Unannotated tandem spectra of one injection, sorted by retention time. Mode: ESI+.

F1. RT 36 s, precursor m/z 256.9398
peakList <- data.frame(mass_to_charge = c(84.9599, 128.0193, 176.9374, 177.9333, 195.9446, 210.9520, 218.9841, 219.9851, 232.9279, 233.9264, 233.9694, 242.9511, 250.9375, 251.9366),
  RelativeIntensity = c(1.00, 0.95, 0.26, 0.36, 0.55, 0.63, 0.77, 0.34, 0.34, 0.80, 0.32, 0.50, 0.23, 0.59))

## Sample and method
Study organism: Coral
Mass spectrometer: Q Exactive
Project: Coral Organelles
